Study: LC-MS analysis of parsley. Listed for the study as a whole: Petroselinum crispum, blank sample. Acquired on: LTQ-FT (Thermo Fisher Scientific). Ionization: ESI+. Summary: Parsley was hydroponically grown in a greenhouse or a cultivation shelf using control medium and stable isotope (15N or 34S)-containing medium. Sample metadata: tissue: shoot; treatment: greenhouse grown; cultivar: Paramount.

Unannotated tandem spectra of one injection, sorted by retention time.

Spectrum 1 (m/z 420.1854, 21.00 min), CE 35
135.8965; 0.064
146.8931; 0.019
164.9734; 0.201
182.0553; 1.000
287.7179; 0.017
308.0349; 0.021
314.0588; 0.023
376.1113; 0.016
389.9514; 0.013
402.2509; 0.034

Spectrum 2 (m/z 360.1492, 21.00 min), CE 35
228.1331; 0.138
270.1667; 0.256
297.8572; 0.134
306.8981; 0.163
314.1554; 0.083
319.0818; 0.100
324.1960; 0.135
324.9638; 0.122
341.4117; 1.000
342.4181; 0.746

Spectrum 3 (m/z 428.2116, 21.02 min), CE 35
132.0564; 1.000
134.9943; 0.069
266.0678; 0.024
297.2160; 0.041
299.2186; 0.024
339.0332; 0.023
368.2478; 0.031
384.1000; 0.025
409.1404; 0.053
410.1739; 0.306

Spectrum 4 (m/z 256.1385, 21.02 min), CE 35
96.9664; 0.156
99.0584; 0.139
114.0272; 0.263
130.0363; 0.032
154.9933; 1.000
210.0156; 0.047
212.1058; 0.053
228.0772; 0.024
238.2988; 0.077
239.0154; 0.068

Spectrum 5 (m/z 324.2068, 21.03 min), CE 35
131.9663; 0.079
212.1620; 0.036
268.1543; 1.000
278.8857; 0.017

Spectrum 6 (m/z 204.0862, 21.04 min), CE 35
59.9654; 0.436
113.9680; 0.448
126.0110; 0.246
138.0030; 0.151
145.0606; 0.327
156.0746; 0.128
162.9617; 0.229
168.0195; 0.612
186.0188; 1.000
187.0115; 0.116

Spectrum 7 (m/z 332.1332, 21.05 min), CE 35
108.0075; 0.024
136.0233; 0.017
151.9694; 0.064
170.0253; 0.086
314.1260; 1.000

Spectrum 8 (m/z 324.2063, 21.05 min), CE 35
131.9680; 0.057
212.1433; 0.035
268.1619; 1.000

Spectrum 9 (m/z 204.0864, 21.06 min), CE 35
59.9718; 0.318
114.0214; 0.457
125.9939; 0.258
138.0183; 0.157
144.0711; 0.147
145.0006; 0.358
163.0135; 0.258
167.9534; 0.541
186.0411; 1.000
187.0408; 0.211

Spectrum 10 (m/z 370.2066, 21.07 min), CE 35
132.1188; 1.000
207.9900; 0.118
249.1029; 0.118
324.1491; 0.078
326.3258; 0.063
327.2604; 0.068
328.3776; 0.168
329.2491; 0.061
338.0566; 0.056
352.2814; 0.302

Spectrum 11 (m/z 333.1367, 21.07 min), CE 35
107.9714; 0.010
108.9850; 0.011
136.9211; 0.011
151.9563; 0.036
153.0940; 0.039
169.9849; 0.037
171.0739; 0.052
314.2773; 0.097
315.1826; 1.000

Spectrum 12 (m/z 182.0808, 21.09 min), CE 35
136.0131; 0.242
164.9970; 1.000

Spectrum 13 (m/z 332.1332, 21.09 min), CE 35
107.9831; 0.014
108.9823; 0.011
135.9643; 0.013
136.9773; 0.011
151.9949; 0.035
153.0457; 0.041
170.0544; 0.049
171.0327; 0.048
314.3911; 0.140
315.2178; 1.000

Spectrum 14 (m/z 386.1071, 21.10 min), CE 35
136.0662; 0.086
164.9983; 0.128
182.0370; 1.000
314.3781; 0.037
321.0282; 0.035
325.3651; 0.019
340.4097; 0.072
341.8675; 0.019
368.1589; 0.062
369.0002; 0.031

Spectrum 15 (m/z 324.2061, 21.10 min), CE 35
132.0950; 0.045
212.1317; 0.029
268.0888; 1.000
279.0430; 0.010

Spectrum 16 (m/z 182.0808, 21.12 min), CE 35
135.9999; 0.239
164.9542; 1.000

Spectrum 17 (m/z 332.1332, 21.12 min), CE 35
107.9430; 0.015
109.0568; 0.013
135.9504; 0.010
137.0466; 0.011
151.9779; 0.033
153.0896; 0.041
170.0174; 0.040
171.0807; 0.043
314.3195; 0.129
315.1446; 1.000

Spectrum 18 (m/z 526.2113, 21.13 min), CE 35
165.0356; 0.300
182.0437; 0.936
184.0152; 0.235
352.1719; 0.175
364.4032; 0.203
368.8148; 0.193
428.0555; 1.000
463.3576; 0.218
465.8519; 0.248
509.0714; 0.234

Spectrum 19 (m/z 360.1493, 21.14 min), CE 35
198.0127; 0.289
213.0308; 0.560
270.0919; 0.338
289.1010; 0.212
313.9823; 0.261
315.2413; 0.164
324.8080; 1.000
330.1265; 0.203
342.2983; 0.941
343.1095; 0.405

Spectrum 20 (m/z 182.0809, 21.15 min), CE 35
135.9753; 0.236
164.9423; 1.000

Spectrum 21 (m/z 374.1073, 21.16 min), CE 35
132.0909; 0.056
181.9852; 1.000
212.0762; 0.053
260.7662; 0.059
314.9933; 0.143
328.7953; 0.101
333.1001; 0.096
356.0863; 0.483
357.0688; 0.209
365.4148; 0.073

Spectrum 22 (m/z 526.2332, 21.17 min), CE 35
182.0637; 1.000
183.1197; 0.190
302.0961; 0.183
322.1801; 0.118
327.1555; 0.177
396.4848; 0.125
428.0386; 0.241
451.5164; 0.208
461.0332; 0.131
508.4458; 0.153

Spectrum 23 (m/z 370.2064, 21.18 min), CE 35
131.9806; 1.000
207.9537; 0.093
295.6920; 0.048
309.3094; 0.128
324.3615; 0.051
335.2381; 0.073
342.3220; 0.043
352.3658; 0.136
353.3375; 0.072
361.6568; 0.052

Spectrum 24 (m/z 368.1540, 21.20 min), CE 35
132.0346; 1.000
182.2170; 0.042
195.9232; 0.040
206.1140; 0.208
220.9631; 0.040
303.1997; 0.037
308.1653; 0.065
309.2839; 0.035
327.0211; 0.038
348.3238; 0.033

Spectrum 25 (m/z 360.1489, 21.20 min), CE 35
132.1099; 0.137
148.0512; 0.161
182.0431; 0.211
198.0596; 0.347
213.1080; 0.321
314.1570; 0.156
324.3999; 0.332
325.1232; 0.282
342.3194; 1.000
343.0278; 0.226

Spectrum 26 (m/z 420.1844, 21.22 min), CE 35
123.0427; 0.010
136.0539; 0.085
146.9613; 0.012
165.0034; 0.161
182.0092; 1.000
183.0616; 0.012
340.2000; 0.035
373.9337; 0.023
376.1093; 0.013
402.1425; 0.025

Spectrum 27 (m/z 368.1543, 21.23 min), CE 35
132.0362; 1.000
188.2027; 0.048
206.1310; 0.368
237.1199; 0.088
238.1426; 0.053
297.2249; 0.087
309.1334; 0.043
331.9894; 0.060
340.2662; 0.100
350.1817; 0.092

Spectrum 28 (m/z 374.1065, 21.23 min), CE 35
136.0354; 0.142
165.1246; 0.080
182.0905; 1.000
233.1176; 0.056
329.0918; 0.143
329.9377; 0.079
345.9276; 0.082
355.2926; 0.068
356.3416; 0.260
357.3134; 0.051

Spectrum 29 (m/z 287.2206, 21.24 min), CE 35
105.8755; 0.122
107.0157; 0.203
123.9427; 0.480
124.9995; 0.650
203.1131; 0.318
224.9329; 0.399
240.9045; 0.130
246.0125; 0.117
258.9967; 0.194
268.9301; 1.000

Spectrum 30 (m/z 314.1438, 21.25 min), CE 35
107.8465; 0.052
116.9121; 0.123
131.9937; 0.228
134.9987; 1.000
136.0448; 0.048
151.9798; 0.049
224.9219; 0.039
278.1513; 0.064
278.7831; 0.305
300.1234; 0.060

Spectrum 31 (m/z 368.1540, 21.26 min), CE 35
129.9718; 0.043
132.0854; 1.000
169.9964; 0.038
206.1470; 0.320
237.1355; 0.057
293.1439; 0.050
325.1495; 0.037
340.3764; 0.142
350.0961; 0.115
351.1957; 0.088

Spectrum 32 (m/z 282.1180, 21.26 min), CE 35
169.9492; 0.119
192.0137; 0.116
200.0021; 0.266
236.1339; 0.326
237.9610; 0.131
246.1127; 0.205
254.0758; 0.161
263.9673; 1.000
265.0063; 0.144
266.1621; 0.691

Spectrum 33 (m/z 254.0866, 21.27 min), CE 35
163.0632; 0.037
208.1616; 0.156
209.1249; 0.036
210.0891; 0.182
212.8792; 0.045
219.0666; 0.713
225.0914; 0.027
235.2241; 0.060
236.0664; 0.481
236.7844; 1.000

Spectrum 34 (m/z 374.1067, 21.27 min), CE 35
164.9758; 0.167
182.0096; 1.000
242.9861; 0.176
312.3601; 0.183
313.3485; 0.178
328.1239; 0.480
329.0845; 0.342
355.3613; 0.181
356.3825; 0.438
364.8831; 0.348

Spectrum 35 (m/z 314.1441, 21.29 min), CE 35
116.9080; 0.065
132.0556; 0.183
134.8312; 0.883
151.9884; 0.083
225.0270; 0.059
269.1903; 0.060
279.0731; 0.265
295.9119; 0.405
296.7628; 1.000
300.1113; 0.054

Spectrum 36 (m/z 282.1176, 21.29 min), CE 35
149.9660; 0.132
174.0294; 0.214
199.9161; 0.361
211.1216; 0.114
222.9836; 0.187
236.1180; 0.783
245.2741; 0.179
254.0864; 0.125
264.2770; 1.000
265.9027; 0.890

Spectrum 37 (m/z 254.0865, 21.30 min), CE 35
163.1339; 0.080
164.1557; 0.033
193.9115; 0.033
208.1349; 0.140
209.0072; 0.034
210.2403; 0.192
217.9272; 0.095
218.9312; 1.000
236.0883; 0.732
236.8900; 0.898

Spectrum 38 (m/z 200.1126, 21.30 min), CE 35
68.9793; 0.108
112.0073; 0.116
136.0032; 0.104
154.1755; 0.231
158.0094; 0.102
158.9344; 0.305
164.1855; 0.104
172.1963; 0.136
182.0403; 1.000
182.9989; 0.985

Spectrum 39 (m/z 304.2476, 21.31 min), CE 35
147.1750; 0.043
171.0035; 0.058
200.1945; 0.043
223.1830; 0.086
258.2507; 0.088
262.8229; 0.283
268.0766; 0.074
286.1968; 1.000
286.8826; 0.583
294.6950; 0.135

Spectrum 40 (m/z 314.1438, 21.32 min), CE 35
132.0328; 0.317
134.8725; 1.000
135.9801; 0.059
152.0410; 0.090
268.9938; 0.069
278.1730; 0.101
279.0195; 0.493
286.3498; 0.366
295.7137; 0.264
297.0304; 0.742

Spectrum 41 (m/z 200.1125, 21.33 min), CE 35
102.0567; 0.088
111.9266; 0.090
129.0755; 0.091
141.9435; 0.094
152.0007; 0.135
154.1392; 0.260
164.0372; 0.110
172.0792; 0.159
181.9816; 0.996
182.9991; 1.000

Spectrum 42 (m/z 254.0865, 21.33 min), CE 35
162.9952; 0.036
176.1024; 0.038
194.0578; 0.044
208.1112; 0.107
210.1427; 0.172
218.1776; 0.079
218.8755; 0.663
235.1920; 0.061
235.9592; 0.166
236.7862; 1.000

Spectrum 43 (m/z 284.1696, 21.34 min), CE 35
135.1803; 0.320
230.9166; 0.384
238.0302; 0.550
239.1028; 0.414
248.1929; 0.524
249.0061; 1.000
265.2312; 0.435
266.1364; 0.746
267.2079; 0.393
270.0447; 0.456

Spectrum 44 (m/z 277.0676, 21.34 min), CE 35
84.0119; 0.016
147.9182; 0.019
179.1118; 0.020
189.0101; 0.021
202.7773; 0.013
230.9531; 0.074
235.1183; 1.000
238.9834; 0.013
248.8937; 0.080
259.0612; 0.212

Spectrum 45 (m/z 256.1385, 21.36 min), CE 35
97.0379; 0.018
98.8972; 0.022
124.0223; 0.025
130.0337; 0.073
155.0456; 0.130
212.1317; 0.024
221.0615; 0.017
227.9209; 0.018
238.2886; 0.128
239.0188; 1.000

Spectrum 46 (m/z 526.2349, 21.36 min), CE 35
182.0577; 1.000
182.9428; 0.381
184.2062; 0.159
221.2182; 0.157
348.1720; 0.144
351.1337; 0.170
427.9131; 0.279
480.1416; 0.319
481.0817; 0.394
496.2263; 0.118

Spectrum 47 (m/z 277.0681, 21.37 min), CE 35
131.9598; 0.023
160.8544; 0.022
171.0439; 0.028
217.0781; 0.018
221.1952; 0.028
230.9310; 0.032
235.1703; 1.000
241.0731; 0.058
248.9899; 0.031
259.0216; 0.253

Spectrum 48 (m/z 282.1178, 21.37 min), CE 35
150.1121; 0.203
170.0061; 0.229
193.9835; 0.145
200.0092; 1.000
235.9669; 0.553
237.0345; 0.202
254.0638; 0.473
264.0970; 0.453
265.2616; 0.461
266.2311; 0.607

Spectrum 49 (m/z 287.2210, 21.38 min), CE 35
107.1014; 0.282
123.9974; 0.466
125.0455; 1.000
174.9503; 0.204
203.0092; 0.384
223.0250; 0.335
224.9477; 0.500
242.2488; 0.200
245.8595; 0.164
269.2000; 0.772

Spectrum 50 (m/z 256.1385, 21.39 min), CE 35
123.8799; 0.028
130.0454; 0.053
155.1275; 0.092
163.0350; 0.012
210.0548; 0.013
212.0279; 0.021
228.0989; 0.016
238.1819; 0.109
239.0292; 1.000

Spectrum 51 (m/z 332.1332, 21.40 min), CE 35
108.0194; 0.023
136.0007; 0.012
152.0747; 0.064
170.1286; 0.080
314.1611; 1.000

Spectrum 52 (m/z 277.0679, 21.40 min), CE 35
147.8996; 0.058
165.0477; 0.034
174.9628; 0.021
204.9990; 0.036
230.9799; 0.065
235.1123; 1.000
249.0315; 0.031
258.2553; 0.044
259.1435; 0.220
260.1734; 0.032

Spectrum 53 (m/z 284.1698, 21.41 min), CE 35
105.0298; 0.189
152.0624; 0.354
238.0669; 0.307
239.0630; 0.311
247.2917; 0.325
249.1083; 0.742
265.1812; 0.330
266.1219; 1.000
267.1176; 0.401
270.0816; 0.497

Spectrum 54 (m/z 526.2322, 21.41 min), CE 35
164.8760; 0.147
182.0159; 1.000
183.1076; 0.346
186.0337; 0.224
221.1015; 0.371
394.1163; 0.484
396.9816; 0.907
472.1430; 0.167
490.2355; 0.210
508.3754; 0.389

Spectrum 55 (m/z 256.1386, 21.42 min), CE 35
96.9823; 0.017
113.9597; 0.017
124.0299; 0.025
130.0982; 0.047
155.0103; 0.097
210.1783; 0.015
211.9969; 0.019
228.1074; 0.015
239.0340; 1.000

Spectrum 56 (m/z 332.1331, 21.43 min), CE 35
108.0219; 0.023
135.9511; 0.014
152.0743; 0.064
169.9793; 0.088
314.1073; 1.000

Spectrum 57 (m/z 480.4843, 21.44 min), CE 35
164.9232; 0.397
181.9536; 1.000
306.9330; 0.188
318.1087; 0.554
321.7526; 0.153
376.0903; 0.221
420.8954; 0.352
445.0125; 0.161
462.1793; 0.679
463.1876; 0.277

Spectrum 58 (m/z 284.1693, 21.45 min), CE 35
94.8974; 0.583
109.0016; 0.323
134.9954; 0.297
152.0097; 0.547
238.1220; 0.745
248.2878; 0.580
249.0460; 1.000
266.2036; 0.747
267.1629; 0.374
270.1366; 0.831

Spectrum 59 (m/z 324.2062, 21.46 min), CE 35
132.0396; 0.016
212.1016; 0.031
268.0939; 1.000
278.9554; 0.018

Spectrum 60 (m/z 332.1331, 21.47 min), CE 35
107.9284; 0.019
136.0011; 0.016
152.0761; 0.066
170.0818; 0.090
314.1423; 1.000

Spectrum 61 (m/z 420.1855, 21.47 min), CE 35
135.9651; 0.086
147.9617; 0.024
164.9251; 0.096
166.1249; 0.146
182.0264; 1.000
183.0898; 0.785
344.9850; 0.116
355.1486; 0.037
377.0940; 0.043
402.9543; 0.109

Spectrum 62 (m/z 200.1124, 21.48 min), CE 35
84.0763; 0.142
111.9615; 0.101
154.0673; 0.245
158.0244; 0.161
158.8981; 0.537
164.1711; 0.167
169.9500; 0.096
172.0647; 0.119
181.9746; 0.884
183.1044; 1.000

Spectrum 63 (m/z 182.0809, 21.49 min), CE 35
136.0078; 0.237
164.9091; 1.000

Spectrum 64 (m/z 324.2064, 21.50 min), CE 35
132.0256; 0.014
212.1045; 0.029
268.1577; 1.000
278.9693; 0.013

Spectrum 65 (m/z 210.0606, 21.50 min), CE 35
163.9964; 0.017
174.8541; 0.053
192.8281; 1.000

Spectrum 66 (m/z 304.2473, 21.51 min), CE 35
187.1430; 0.040
199.0934; 0.036
215.0496; 0.050
223.1347; 0.034
259.9195; 0.034
262.9439; 0.089
268.0938; 0.040
276.2657; 0.064
286.1559; 1.000
286.8957; 0.413

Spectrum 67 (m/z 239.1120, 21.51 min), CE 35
89.0463; 0.338
132.9935; 1.000
151.1112; 0.153
162.9527; 0.375
168.1212; 0.112
177.1210; 0.211
203.0522; 0.216
211.1013; 0.132
221.0130; 0.895
222.1259; 0.133

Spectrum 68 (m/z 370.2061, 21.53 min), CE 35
132.0506; 1.000
176.0881; 0.017
307.2230; 0.024
311.0871; 0.016
323.9585; 0.033
327.2693; 0.017
328.1895; 0.028
338.1570; 0.038
351.8435; 0.036
353.4049; 0.017

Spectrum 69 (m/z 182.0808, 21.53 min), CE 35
135.9630; 0.236
164.1828; 0.069
164.9494; 1.000

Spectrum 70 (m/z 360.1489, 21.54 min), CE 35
180.2159; 0.136
185.1867; 0.186
213.1722; 0.347
270.8834; 0.210
307.1112; 0.177
313.8816; 0.236
317.0853; 0.172
324.3742; 0.417
325.0169; 0.859
341.2839; 1.000

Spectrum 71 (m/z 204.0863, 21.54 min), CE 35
59.9300; 0.637
113.9855; 0.594
125.8795; 0.614
137.9736; 0.205
145.0467; 0.699
162.9774; 0.556
167.9920; 1.000
180.9433; 0.195
186.0002; 0.897
186.9399; 0.217

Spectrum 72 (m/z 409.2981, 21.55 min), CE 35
261.0020; 0.245
262.1065; 0.443
274.8711; 0.100
279.2988; 0.118
318.9215; 0.150
334.2627; 0.243
346.9981; 0.092
350.1370; 0.112
363.0285; 0.236
391.0805; 1.000

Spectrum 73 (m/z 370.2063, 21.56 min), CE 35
132.0889; 1.000
197.0529; 0.010
208.1409; 0.035
244.8490; 0.011
248.9745; 0.025
279.9603; 0.010
325.2747; 0.014
328.1725; 0.024
352.2744; 0.099
353.1362; 0.030

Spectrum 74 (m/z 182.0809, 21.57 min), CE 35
135.9767; 0.230
164.0880; 0.064
164.9607; 1.000

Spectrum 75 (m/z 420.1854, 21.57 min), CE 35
122.9232; 0.010
136.1008; 0.053
147.0005; 0.023
164.9996; 0.129
182.0073; 1.000
291.1447; 0.016
376.1393; 0.016
402.1619; 0.042

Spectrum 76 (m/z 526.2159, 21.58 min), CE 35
165.1638; 0.322
175.1671; 0.388
182.0724; 0.855
378.7863; 1.000
392.2034; 0.319
395.8723; 0.462
411.1385; 0.197
434.2249; 0.575
485.0739; 0.177
507.7413; 0.524

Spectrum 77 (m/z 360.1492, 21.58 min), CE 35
148.1403; 0.085
198.0459; 0.063
212.8854; 0.122
254.0995; 0.083
297.2538; 0.093
314.2078; 0.071
325.0356; 0.312
341.3640; 1.000
342.3239; 0.888
342.9754; 0.074

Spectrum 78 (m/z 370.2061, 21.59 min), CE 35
126.9525; 0.026
131.9401; 1.000
165.0797; 0.021
239.2555; 0.051
241.1206; 0.023
269.1219; 0.016
310.7072; 0.015
324.3430; 0.031
351.7558; 0.038
361.3553; 0.038

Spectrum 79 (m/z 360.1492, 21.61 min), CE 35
181.9177; 0.180
228.1764; 0.076
256.9764; 0.074
285.9767; 0.079
296.8079; 0.086
305.2675; 0.104
314.0397; 0.075
324.8157; 1.000
330.0646; 0.094
342.6725; 0.931

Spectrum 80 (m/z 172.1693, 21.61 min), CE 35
88.8675; 0.066
89.8863; 0.067
100.0907; 0.051
102.0347; 0.065
110.0776; 0.054
126.0066; 0.602
131.0113; 0.416
136.0222; 0.082
144.1254; 0.155
154.0309; 1.000

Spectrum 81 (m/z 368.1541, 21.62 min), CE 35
132.0641; 1.000
237.0822; 0.164
239.2413; 0.136
279.8537; 0.159
322.1167; 0.298
324.0064; 0.426
326.2996; 0.137
327.3212; 0.289
340.2709; 0.194
349.9883; 0.350

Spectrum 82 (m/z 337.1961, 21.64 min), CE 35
175.0539; 0.165
188.0131; 0.166
206.0596; 1.000
248.9453; 0.191
251.2483; 0.074
291.0854; 0.435
301.1896; 0.144
309.2747; 0.056
319.0143; 0.751
320.1402; 0.095

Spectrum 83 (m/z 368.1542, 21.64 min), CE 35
130.0068; 0.117
132.0078; 1.000
206.0903; 0.312
277.7856; 0.113
287.2236; 0.188
305.2668; 0.112
322.1204; 0.131
340.2419; 0.344
350.1006; 0.552
351.3012; 0.197

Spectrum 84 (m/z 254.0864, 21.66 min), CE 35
150.0132; 0.024
194.0174; 0.024
206.0263; 0.044
207.9202; 0.056
209.2116; 0.029
210.0856; 0.094
212.9864; 0.028
218.7985; 1.000
236.2020; 0.475
236.9483; 0.965

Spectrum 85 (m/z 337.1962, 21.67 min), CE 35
132.8422; 0.045
172.9824; 0.056
175.0565; 0.097
188.1890; 0.224
206.1353; 1.000
264.9529; 0.054
290.9496; 0.439
308.9916; 0.123
319.1261; 0.276
321.1150; 0.043

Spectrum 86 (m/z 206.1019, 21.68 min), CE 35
89.8935; 0.035
145.8413; 0.029
160.0051; 0.076
165.0130; 0.041
170.0063; 0.081
178.0714; 0.052
183.0098; 0.042
184.2013; 0.032
188.0123; 1.000
189.0069; 0.026

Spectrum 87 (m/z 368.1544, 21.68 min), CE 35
132.0901; 1.000
206.0182; 0.397
237.0789; 0.165
278.1077; 0.079
279.9476; 0.099
305.0292; 0.093
324.2496; 0.115
327.2824; 0.080
333.0942; 0.147
338.0632; 0.115

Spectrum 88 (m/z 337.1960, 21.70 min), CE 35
132.1294; 0.059
175.0721; 0.135
188.0203; 0.290
206.1284; 1.000
248.9279; 0.035
276.8251; 0.047
290.9725; 0.219
309.0244; 0.053
319.1445; 0.212
320.2485; 0.035

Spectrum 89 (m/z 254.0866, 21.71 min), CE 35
193.1380; 0.023
205.9665; 0.019
207.9020; 0.060
208.9225; 0.045
210.1156; 0.084
211.1331; 0.021
213.0809; 0.034
218.9744; 1.000
224.1848; 0.032
226.1385; 0.065

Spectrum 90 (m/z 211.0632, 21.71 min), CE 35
86.9132; 0.024
104.9639; 0.109
120.8833; 0.042
123.0106; 0.033
138.9022; 0.054
147.0360; 0.025
192.9888; 1.000
193.9751; 0.034

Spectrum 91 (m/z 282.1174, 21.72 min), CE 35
173.9482; 0.335
200.0367; 1.000
201.0892; 0.103
235.9073; 0.499
237.1169; 0.088
246.1379; 0.114
253.8851; 0.120
264.0553; 0.539
265.0495; 0.158
266.0878; 0.292

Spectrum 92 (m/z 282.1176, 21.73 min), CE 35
169.9845; 0.182
173.8960; 0.416
199.8138; 1.000
222.0662; 0.188
235.8916; 0.912
254.0119; 0.371
264.0906; 0.485
265.0296; 0.306
266.1043; 0.354
267.1291; 0.178

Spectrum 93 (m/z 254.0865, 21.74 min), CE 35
194.1690; 0.022
206.0691; 0.044
208.0415; 0.034
210.0450; 0.081
213.0940; 0.033
219.0200; 0.690
226.1930; 0.028
234.9389; 0.025
235.9734; 0.317
236.8613; 1.000

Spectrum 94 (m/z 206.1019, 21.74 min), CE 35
84.0473; 0.022
90.0131; 0.034
127.8367; 0.012
142.0554; 0.016
159.9892; 0.048
169.9985; 0.067
177.9866; 0.034
183.0522; 0.034
184.1339; 0.020
188.0791; 1.000

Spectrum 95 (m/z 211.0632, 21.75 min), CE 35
86.9025; 0.022
104.9630; 0.116
120.9275; 0.048
122.9334; 0.042
138.8297; 0.053
147.0820; 0.027
193.0280; 1.000
193.9647; 0.025

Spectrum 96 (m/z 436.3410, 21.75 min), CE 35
274.1904; 0.033
289.0929; 0.038
306.9912; 0.082
347.1339; 0.023
377.1765; 0.025
391.0756; 1.000
392.1319; 0.026
408.4619; 0.023
418.0705; 0.150
419.0568; 0.027

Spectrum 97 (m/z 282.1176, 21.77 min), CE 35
170.1025; 0.213
173.9851; 0.331
182.9242; 0.090
199.9859; 1.000
235.9753; 0.561
246.1630; 0.103
249.9283; 0.086
254.0286; 0.188
264.0266; 0.603
266.2000; 0.417

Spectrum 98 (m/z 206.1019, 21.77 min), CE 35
89.9405; 0.037
146.0042; 0.020
160.0495; 0.070
164.9525; 0.034
169.9485; 0.060
178.0423; 0.032
183.0514; 0.021
184.2379; 0.046
188.1095; 1.000
197.0151; 0.026

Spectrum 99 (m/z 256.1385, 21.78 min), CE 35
123.9971; 0.171
129.9049; 0.100
155.0470; 0.141
211.9564; 0.128
215.0239; 0.053
220.8768; 0.093
228.0690; 0.231
235.1031; 0.057
238.1876; 0.256
238.9542; 1.000

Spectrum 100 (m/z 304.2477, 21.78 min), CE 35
130.0814; 0.048
185.1158; 0.031
218.9407; 0.091
259.0847; 0.076
262.8806; 1.000
276.0145; 0.063
280.7994; 0.252
286.0664; 0.628
286.8971; 0.487
304.2509; 0.049
